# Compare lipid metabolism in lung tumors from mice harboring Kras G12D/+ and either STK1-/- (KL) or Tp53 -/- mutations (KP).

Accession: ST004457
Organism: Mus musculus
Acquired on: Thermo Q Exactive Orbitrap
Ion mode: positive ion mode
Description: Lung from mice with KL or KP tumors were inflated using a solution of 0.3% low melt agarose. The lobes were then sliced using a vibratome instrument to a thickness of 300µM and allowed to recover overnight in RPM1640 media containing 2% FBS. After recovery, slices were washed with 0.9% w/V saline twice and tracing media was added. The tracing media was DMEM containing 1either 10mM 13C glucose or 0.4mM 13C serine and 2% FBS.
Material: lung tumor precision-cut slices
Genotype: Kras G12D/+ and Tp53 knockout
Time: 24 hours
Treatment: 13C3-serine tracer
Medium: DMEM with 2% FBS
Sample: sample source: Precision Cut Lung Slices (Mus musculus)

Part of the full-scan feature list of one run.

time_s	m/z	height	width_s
227	334.186	8.8e5	54
237	282.147	1.3e6	21
238	267.176	7.7e5	21
241	266.173	5.4e6	21
257	336.202	1.1e6	17
258	287.244	1.7e6	124
261	375.214	3.4e6	8
261	299.201	1.0e6	7
261	353.232	8.9e5	8
262	317.211	2.3e6	7
262	335.222	2.2e6	7
262	391.188	8.5e5	8
262	318.191	1.3e6	13
262	370.259	8.9e5	8
272	268.188	8.8e5	8
280	399.199	7.7e5	13
283	294.204	9.6e5	5
283	254.212	9.5e5	5
285	378.212	2.7e6	6
287	439.353	7.5e5	4
288	317.172	7.1e5	6
288	282.204	7.1e6	7
288	298.178	9.1e5	7
289	362.217	2.3e6	13
293	452.249	2.1e6	8
295	453.369	1.9e6	5
295	493.361	1.1e6	5
296	341.157	7.7e5	9
296	250.178	7.4e5	7
297	336.202	7.2e5	9
298	516.209	2.6e6	8
298	343.188	1.4e6	6
299	301.141	8.3e5	5
299	279.193	6.9e5	7
300	449.149	1.3e6	5
300	466.176	9.6e5	5
303	387.180	1.6e6	5
304	383.168	1.5e6	6
313	263.201	4.0e6	6
313	303.193	2.0e6	6
313	327.008	1.9e6	20
314	313.237	1.6e6	6
314	329.005	1.8e6	20
323	285.243	8.2e5	22
324	271.227	8.2e5	21
327	433.332	1.2e6	5
335	734.526	8.2e5	6
335	344.280	2.9e6	4
336	319.224	1.6e6	4
336	690.499	1.1e6	6
337	387.193	3.5e6	5
337	381.251	2.0e6	4
337	402.343	1.7e6	4
338	646.473	1.4e6	5
339	279.232	6.5e6	7
339	289.180	9.8e5	12
340	685.583	2.3e6	5
340	332.279	2.1e6	7
340	311.126	1.9e6	6
340	297.242	1.5e6	15
340	337.235	8.2e5	12
340	602.447	1.8e6	6
340	594.160	1.1e6	5
341	270.315	2.1e6	8
343	271.274	2.3e6	9
343	558.421	1.8e6	6
343	309.206	7.3e5	5
344	293.209	5.2e6	6
344	253.216	3.6e6	8
344	288.253	2.4e6	7
344	294.206	2.1e6	5
344	309.182	7.1e5	6
345	388.306	2.0e6	6
345	673.319	1.0e6	5
345	514.395	2.0e6	6
348	303.232	7.1e6	6
348	343.225	2.6e6	5
348	470.369	1.8e6	6
349	327.078	1.5e6	6
349	413.290	7.7e5	9
349	585.303	7.3e5	5
351	542.309	3.2e6	5
351	328.215	1.8e6	5
351	355.152	1.6e6	5
351	426.342	1.6e6	6
351	323.267	1.8e6	7
352	349.237	8.5e5	6
353	427.305	8.7e5	6
353	599.319	7.1e5	5
353	748.541	1.2e6	5
354	291.195	3.8e6	5
354	382.316	1.2e6	6
354	331.188	9.0e5	5
354	644.494	8.8e5	5
354	528.410	7.5e5	8
354	370.295	2.6e6	6
355	600.468	1.9e6	5
355	355.284	1.5e6	9
355	285.290	7.7e6	11
355	484.384	8.8e5	7
